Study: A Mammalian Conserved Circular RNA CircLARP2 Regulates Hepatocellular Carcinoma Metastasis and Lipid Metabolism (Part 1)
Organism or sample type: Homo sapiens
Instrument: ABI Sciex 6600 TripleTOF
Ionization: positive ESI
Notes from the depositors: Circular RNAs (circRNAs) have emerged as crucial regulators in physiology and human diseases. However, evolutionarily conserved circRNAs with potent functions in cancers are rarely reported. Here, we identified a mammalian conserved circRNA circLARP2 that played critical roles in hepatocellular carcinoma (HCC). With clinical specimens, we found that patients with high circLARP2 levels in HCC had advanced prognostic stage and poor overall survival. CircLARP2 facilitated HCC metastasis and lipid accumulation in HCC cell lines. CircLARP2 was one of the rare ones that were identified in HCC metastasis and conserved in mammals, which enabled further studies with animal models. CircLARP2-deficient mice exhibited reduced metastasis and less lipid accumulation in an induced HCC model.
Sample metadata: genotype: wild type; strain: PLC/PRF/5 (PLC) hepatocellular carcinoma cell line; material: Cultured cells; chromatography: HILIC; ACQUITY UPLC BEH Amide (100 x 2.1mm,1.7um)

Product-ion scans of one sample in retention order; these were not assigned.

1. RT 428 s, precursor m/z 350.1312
70.068:50
110.075:50
126.050:50
138.055:100
234.123:50
235.092:100
235.107:50
261.054:50

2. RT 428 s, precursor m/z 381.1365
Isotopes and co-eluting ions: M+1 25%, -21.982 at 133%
155.047:40
169.056:40
182.029:40
205.053:20
209.087:20
234.070:20
235.126:20
244.116:20
252.098:20
252.111:20
266.107:60
291.078:20
324.118:60
381.134:100

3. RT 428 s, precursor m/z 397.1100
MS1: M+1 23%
100.086:100
110.073:100

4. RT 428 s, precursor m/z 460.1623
70.063:50
119.081:100
129.101:50
129.110:50
327.128:50
373.131:50

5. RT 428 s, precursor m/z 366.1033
104.054:50
126.058:50
138.055:100
298.980:100
298.987:100

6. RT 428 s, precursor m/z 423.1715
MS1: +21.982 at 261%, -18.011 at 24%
126.049:67
126.060:100
133.057:33
138.048:33
203.066:100
204.081:33
204.099:33
249.035:33

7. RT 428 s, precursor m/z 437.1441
70.067:50
437.142:100

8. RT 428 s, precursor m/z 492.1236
163.062:100
363.064:100

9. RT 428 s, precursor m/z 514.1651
70.065:50
134.028:100
136.056:50
136.071:50
361.107:100
504.297:50

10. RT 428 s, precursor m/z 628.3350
379.983:16
426.960:16
628.332:100

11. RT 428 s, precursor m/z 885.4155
885.006:25
885.093:25
885.248:25
885.277:50
885.315:75
885.369:100
885.411:75
885.478:100
885.499:25
885.557:25

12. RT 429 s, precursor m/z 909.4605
428.195:10
596.292:10
909.460:100

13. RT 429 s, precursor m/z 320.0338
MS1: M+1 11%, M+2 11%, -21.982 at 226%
97.024:50
97.034:25
141.989:25
152.028:50
167.045:50
201.033:50
230.976:25
233.007:50
263.012:50
274.994:25
275.017:100

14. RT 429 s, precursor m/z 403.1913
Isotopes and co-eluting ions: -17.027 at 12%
60.050:13
70.061:26
100.033:26
110.078:26
112.093:26
130.046:26
158.094:38
175.117:51
215.118:38
229.083:38
232.141:26
287.130:26
386.196:26
403.189:100

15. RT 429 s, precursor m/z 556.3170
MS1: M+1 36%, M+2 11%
288.998:33
297.184:33
297.201:33
329.212:33
330.231:100
390.958:67
411.222:33
539.290:67

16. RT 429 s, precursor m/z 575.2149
136.056:33
155.086:33
156.078:33
289.077:33
309.119:67
309.134:67
389.137:67
389.162:67
429.152:100
504.165:33
568.148:33
568.195:67
573.372:33
573.470:67

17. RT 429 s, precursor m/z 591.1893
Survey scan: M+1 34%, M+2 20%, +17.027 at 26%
204.091:7
222.082:4
445.116:4
445.143:7
459.087:4
584.129:4
584.156:4
584.187:4
591.194:100

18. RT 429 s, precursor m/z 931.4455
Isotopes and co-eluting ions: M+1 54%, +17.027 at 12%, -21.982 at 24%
928.506:100
928.557:100
928.626:100

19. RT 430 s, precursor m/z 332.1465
70.061:100
84.083:33
85.041:33
124.076:33
136.054:33
136.064:33
158.094:33
171.108:67
217.137:67
245.112:33
273.110:33

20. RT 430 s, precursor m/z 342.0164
70.063:100
110.070:25
116.069:50
116.077:25
174.010:50
174.019:25
175.000:25
181.093:50
181.105:25
199.099:50
209.106:50
221.001:75
223.005:50
245.114:50

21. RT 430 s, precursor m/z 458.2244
84.078:20
129.099:100
226.109:20
226.115:40
244.123:20
244.154:20
244.171:40
302.164:20
311.004:20
325.133:20
440.203:20
441.253:40

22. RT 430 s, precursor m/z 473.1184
70.065:29
129.098:15
129.107:44
155.031:15
184.067:29
246.037:29
252.058:15
253.040:15
262.129:15
264.094:44
335.113:15
344.062:100
456.138:73
456.165:29

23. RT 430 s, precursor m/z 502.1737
70.062:2
240.093:2
240.132:2
282.060:5
298.055:2
369.138:2
382.123:5
382.134:7
397.142:5
415.132:13
415.152:2
440.170:2
484.155:5
502.173:100

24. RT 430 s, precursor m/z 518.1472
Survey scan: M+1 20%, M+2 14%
70.062:8
129.098:8
348.044:8
431.110:8
500.115:8
502.144:8
518.150:100

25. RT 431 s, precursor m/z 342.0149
62.982:20
70.063:100
97.024:40
116.068:40
120.000:20
132.009:20
136.059:20
148.965:20
165.993:20
189.022:40
199.103:40
227.097:40
227.111:40
254.986:40

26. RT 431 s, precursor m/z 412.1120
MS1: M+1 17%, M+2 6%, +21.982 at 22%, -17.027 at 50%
70.065:4
104.107:100
181.020:8
184.080:21
240.091:8
258.108:8
262.124:8
280.121:8
281.070:8
299.077:8
320.062:8
394.098:16
412.106:12
412.117:8

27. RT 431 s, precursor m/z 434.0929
70.062:33
104.099:33
104.103:33
175.128:67
176.113:33
221.012:33
221.026:33
232.096:33
241.074:33
288.139:67
375.009:100
375.031:100
375.044:67
416.181:67

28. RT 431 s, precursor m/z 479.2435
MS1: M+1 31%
70.061:7
70.068:15
104.047:7
112.078:7
138.052:15
144.069:15
186.076:15
204.091:22
259.132:30
259.146:15
276.163:100
359.205:15
359.219:15
444.210:15

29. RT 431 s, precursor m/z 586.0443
136.059:20
288.998:40
320.037:20
342.019:100
428.038:20
471.204:20
472.009:40
528.249:20

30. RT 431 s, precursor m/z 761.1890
70.065:33
298.050:33
427.076:67
427.099:33
473.121:67
527.126:67
602.140:100
602.154:67
632.121:33
632.164:67
743.175:33

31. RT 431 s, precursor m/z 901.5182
609.244:50
610.191:50
610.226:50
625.992:50
761.394:50
898.703:100
898.888:50

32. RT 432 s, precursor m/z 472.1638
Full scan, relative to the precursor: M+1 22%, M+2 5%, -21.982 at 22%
70.069:8
123.053:8
129.107:8
147.120:8
226.060:8
244.136:11
252.053:23
262.131:11
312.110:14
335.082:14
352.119:19
358.130:11
455.130:100
455.160:56

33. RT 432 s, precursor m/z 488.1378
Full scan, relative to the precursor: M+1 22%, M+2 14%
129.107:16
244.143:8
244.165:52
259.068:8
267.114:8
268.029:24
310.989:8
368.083:16
471.078:16
471.091:24
471.127:16
471.142:8
472.278:8
488.139:100

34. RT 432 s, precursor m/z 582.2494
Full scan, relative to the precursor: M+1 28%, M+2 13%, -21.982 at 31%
120.966:5
158.043:5
200.931:5
250.105:14
274.949:5
296.949:5
314.959:5
331.025:5
332.968:5
370.045:10
370.064:5
370.083:5
450.007:5
582.255:100

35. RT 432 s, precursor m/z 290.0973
46.066:100
70.062:33
84.043:67
84.074:67
84.081:100
97.027:100
97.033:33
110.061:33
128.025:33
129.098:67
144.093:33
144.098:67
242.239:33

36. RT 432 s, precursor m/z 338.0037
40.960:33
57.068:33
69.068:67
70.067:67
71.088:67
81.066:33
83.089:33
97.027:33
97.095:33
101.060:33
111.082:33
123.117:33
126.072:100
135.119:33

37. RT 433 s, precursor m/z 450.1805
70.062:50
71.068:25
76.036:25
84.043:25
126.050:75
133.052:25
133.062:25
188.071:50
204.093:50
206.055:75
213.058:50
230.082:50
247.090:50
247.109:100

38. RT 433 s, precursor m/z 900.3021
609.192:16
609.227:16
900.297:100

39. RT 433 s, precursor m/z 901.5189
609.192:4
609.209:8
610.163:4
610.205:11
734.810:4
766.120:4
898.699:4
901.516:100

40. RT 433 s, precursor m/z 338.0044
40.958:67
55.055:33
76.068:33
86.091:33
97.023:33
97.106:33
100.069:33
126.063:100

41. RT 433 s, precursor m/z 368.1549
70.062:50
87.044:25
97.029:25
110.075:100
156.067:50
156.085:25
165.997:25
166.990:25
167.987:25
168.005:75
168.999:75
173.101:25
235.116:50
278.062:50

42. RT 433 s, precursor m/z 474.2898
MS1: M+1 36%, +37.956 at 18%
130.085:50
189.150:50
361.195:50
385.156:50
439.245:100
456.238:50
457.145:50

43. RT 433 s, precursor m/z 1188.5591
1184.757:3
1188.566:100

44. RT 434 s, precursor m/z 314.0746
133.055:100

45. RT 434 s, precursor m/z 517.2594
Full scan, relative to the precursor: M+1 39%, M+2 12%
70.071:33
84.077:67
129.096:100
185.090:100
185.098:33
200.135:67
200.147:67
228.123:33
245.116:33
256.130:33
262.140:100
262.156:33
314.162:100
404.228:67

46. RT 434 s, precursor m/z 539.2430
70.063:100
424.165:100
522.278:50

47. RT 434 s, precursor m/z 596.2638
266.054:8
393.036:8
429.190:8
476.045:24
476.082:24
578.055:8
578.076:8
578.113:24
579.218:8
596.262:100

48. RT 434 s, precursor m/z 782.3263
781.828:8
782.240:8
782.323:100
782.350:55
782.433:16
782.464:8
782.527:16

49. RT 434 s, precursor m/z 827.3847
782.224:100
782.346:100

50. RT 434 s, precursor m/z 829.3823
759.073:5
827.339:10
827.383:5
829.381:100

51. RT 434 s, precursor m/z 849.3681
602.009:100
751.099:100
829.413:100
831.053:100

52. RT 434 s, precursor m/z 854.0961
320.012:13
433.205:13
472.000:13
591.977:13
609.015:13
610.010:13
719.056:13
849.423:13
854.095:100

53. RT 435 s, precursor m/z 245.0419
41.039:3
69.032:4
70.066:28
71.058:1
81.067:1
97.030:100
98.983:3
171.083:1

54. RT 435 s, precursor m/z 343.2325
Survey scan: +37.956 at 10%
70.063:10
70.068:3
71.067:3
72.082:100
123.058:14
136.063:3
200.933:10
211.116:3
211.128:3
240.230:3
246.140:7
250.089:3
263.126:3
307.182:3

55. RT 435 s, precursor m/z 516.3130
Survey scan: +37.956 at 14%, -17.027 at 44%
127.081:100
351.239:100
369.240:100

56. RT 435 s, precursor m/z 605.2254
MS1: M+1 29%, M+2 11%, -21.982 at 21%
120.082:50
339.128:100
389.165:50
402.185:50
459.153:50
596.275:50
596.783:50

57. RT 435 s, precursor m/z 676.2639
104.054:9
136.059:55
231.110:9
232.079:17
232.094:17
250.103:9
330.936:9
427.997:9
428.026:43
524.065:100
530.169:17
542.051:35
542.077:35
664.104:17

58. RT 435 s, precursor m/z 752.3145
676.265:100

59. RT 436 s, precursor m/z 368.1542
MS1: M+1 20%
70.062:30
95.058:15
110.058:15
110.069:75
138.068:30
156.076:100
166.983:15
168.003:30
168.992:15
169.010:30
184.072:15
195.078:15
235.111:45
235.129:30

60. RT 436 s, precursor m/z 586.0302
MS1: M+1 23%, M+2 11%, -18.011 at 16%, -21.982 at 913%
136.063:16
222.908:32
318.925:32
318.940:64
336.950:32
336.981:32
392.037:32
432.945:32
471.988:100
472.015:32
472.037:32
568.001:32
568.031:32
586.025:32

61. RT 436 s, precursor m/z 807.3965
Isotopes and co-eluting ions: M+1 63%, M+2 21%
136.054:11
232.072:4
232.092:4
428.023:22
444.103:4
524.049:16
524.094:4
542.038:4
542.061:11
542.084:9
542.107:4
557.242:20
557.268:9
807.392:100

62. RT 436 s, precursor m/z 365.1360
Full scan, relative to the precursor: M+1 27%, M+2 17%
56.050:17
70.061:9
86.058:17
96.043:9
102.047:9
112.075:9
114.045:9
114.058:17
116.027:9
116.057:9
132.063:35
160.053:17
172.058:26
216.082:100

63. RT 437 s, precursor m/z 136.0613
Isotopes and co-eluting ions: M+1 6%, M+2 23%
91.054:33
92.020:33
94.034:33
119.029:100

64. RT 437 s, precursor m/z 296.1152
56.048:38
61.012:57
74.056:38
84.042:19
97.030:19
102.051:100
184.071:19
214.075:19

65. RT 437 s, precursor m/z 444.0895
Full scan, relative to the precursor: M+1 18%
70.066:6
97.027:19
119.035:3
136.061:100
152.047:6
152.059:3
169.103:3
178.073:6
214.069:30
232.079:61
248.113:3
250.087:3
310.093:3
330.057:3

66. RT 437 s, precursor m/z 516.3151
84.081:12
216.086:6
351.228:6
369.240:6
369.257:6
369.273:12
516.309:100

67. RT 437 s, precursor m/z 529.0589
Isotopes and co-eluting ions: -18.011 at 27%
80.044:3
97.027:100
123.055:43
169.074:3
193.037:3
193.048:3
193.062:3
219.084:6
258.151:3
273.005:3
274.102:3
397.168:3
415.012:3
415.029:6

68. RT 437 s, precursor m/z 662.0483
123.052:50
136.050:50
348.078:50
459.205:50
540.048:100
540.093:50

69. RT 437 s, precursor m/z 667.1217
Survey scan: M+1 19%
136.064:92
137.064:25
232.073:25
428.038:49
429.036:55
429.059:51
430.043:100
431.038:54
526.058:42
526.078:44
526.091:31
527.064:91
527.103:38
545.082:48

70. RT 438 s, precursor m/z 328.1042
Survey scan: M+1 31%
70.060:67
97.031:67
110.064:33
120.077:33
136.059:33
150.047:33
165.053:33
173.075:33
185.092:67
193.045:33
195.082:33
213.126:67
231.070:33
232.075:100

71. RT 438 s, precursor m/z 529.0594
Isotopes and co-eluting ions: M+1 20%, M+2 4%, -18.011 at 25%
69.031:7
84.042:4
97.028:100
123.052:96
193.037:4
193.052:15
219.063:4
219.077:4
273.014:4
291.003:4
389.007:4
415.029:11
415.072:7

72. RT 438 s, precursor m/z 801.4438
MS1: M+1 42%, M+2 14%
798.906:3
801.446:100

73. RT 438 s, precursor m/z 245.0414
41.042:2
57.036:2
69.031:6
70.067:16
72.081:2
84.047:6
84.093:2
85.025:2
96.052:2
97.028:100
98.982:2
129.098:2
129.110:2
142.036:2

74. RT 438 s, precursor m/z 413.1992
70.063:50
98.976:25
109.026:25
116.066:50
116.077:50
169.092:25
187.103:25
199.099:25
199.117:25
227.105:100
227.116:25
298.125:50

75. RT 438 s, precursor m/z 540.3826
136.063:100
144.068:50
232.085:100
283.047:50
341.178:50
444.094:50

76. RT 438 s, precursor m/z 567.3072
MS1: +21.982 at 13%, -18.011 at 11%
136.061:25
195.104:25
213.120:25
310.160:50
310.177:100
323.152:25
355.184:25
453.029:25
567.305:75

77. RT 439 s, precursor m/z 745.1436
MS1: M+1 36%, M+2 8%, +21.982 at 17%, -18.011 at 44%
97.023:33
136.066:67
348.065:33
428.018:67
428.058:67
442.952:33
524.026:33
524.049:33
542.045:33
542.074:33
560.098:33
602.064:33
727.116:67
745.149:100

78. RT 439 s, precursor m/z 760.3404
70.063:20
328.117:20
332.118:20
332.133:60
332.151:100
401.199:20
411.188:40
411.205:20
429.172:20
429.202:40
429.219:40
505.087:20
569.271:20
620.072:40

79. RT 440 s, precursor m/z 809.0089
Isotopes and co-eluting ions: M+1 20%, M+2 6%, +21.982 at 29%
97.026:44
176.996:3
227.061:4
274.964:10
292.982:11
307.027:15
325.037:3
325.060:4
372.949:4
405.008:100
484.969:24
501.046:5
711.008:3
711.056:4

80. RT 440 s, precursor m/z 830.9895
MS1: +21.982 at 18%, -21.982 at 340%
405.028:2
425.660:2
425.686:2
426.986:100
506.927:2
506.971:3
830.997:14

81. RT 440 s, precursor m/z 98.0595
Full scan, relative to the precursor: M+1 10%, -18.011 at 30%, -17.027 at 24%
41.038:67
42.031:33
44.011:33
53.038:100
83.036:33

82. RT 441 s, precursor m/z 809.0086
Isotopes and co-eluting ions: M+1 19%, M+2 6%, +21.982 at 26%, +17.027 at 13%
97.029:50
227.067:8
274.975:18
292.987:11
307.035:18
325.047:4
354.938:5
405.008:100
484.978:29
501.021:5
501.071:4
711.011:4
711.045:5
809.018:21

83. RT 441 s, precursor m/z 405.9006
69.030:3
70.065:3
84.075:3
97.030:100
98.029:49
102.057:10
112.034:6
129.098:6
130.088:10
136.051:6
136.063:10
159.062:6
178.002:6
178.952:6

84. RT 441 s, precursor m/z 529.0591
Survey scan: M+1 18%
97.028:100
123.052:58
178.075:29
193.039:10
430.985:10

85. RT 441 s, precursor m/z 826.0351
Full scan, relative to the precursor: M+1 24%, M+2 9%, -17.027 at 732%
97.030:30
227.069:5
274.959:5
292.984:10
307.037:14
325.032:3
325.062:5
405.011:94
484.966:39
501.002:5
501.024:8
501.056:7
711.015:5
809.002:100

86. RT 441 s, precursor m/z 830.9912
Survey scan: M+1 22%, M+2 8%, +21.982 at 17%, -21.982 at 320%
249.050:1
314.960:1
329.011:2
425.675:1
426.992:100
506.936:2
506.955:2
506.993:1
830.997:16

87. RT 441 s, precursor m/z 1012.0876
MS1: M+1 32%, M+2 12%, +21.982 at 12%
97.024:2
144.068:2
168.069:2
186.076:6
186.086:2
204.085:100
405.002:5
484.956:3
484.990:5
608.076:26
608.162:2
711.011:2
809.010:64
1012.092:3

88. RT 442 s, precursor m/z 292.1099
60.045:100
84.042:40
96.040:20
97.027:40
106.046:40
117.069:20
126.047:20
127.034:20
130.043:20
145.056:20
169.052:20
211.069:20

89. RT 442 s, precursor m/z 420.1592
84.047:23
104.110:31
116.074:31
130.043:23
144.063:15
145.044:15
162.072:100
168.067:15
182.078:15
196.065:15
228.080:31
228.093:31
258.108:15
273.107:23

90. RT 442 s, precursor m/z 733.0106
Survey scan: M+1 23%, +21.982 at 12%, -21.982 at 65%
408.980:33
426.980:67
427.004:67
506.949:33
733.013:100

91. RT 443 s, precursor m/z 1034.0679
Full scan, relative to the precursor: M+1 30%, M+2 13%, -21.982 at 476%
426.952:5
426.986:49
630.088:27
828.346:3
828.439:3
830.997:100
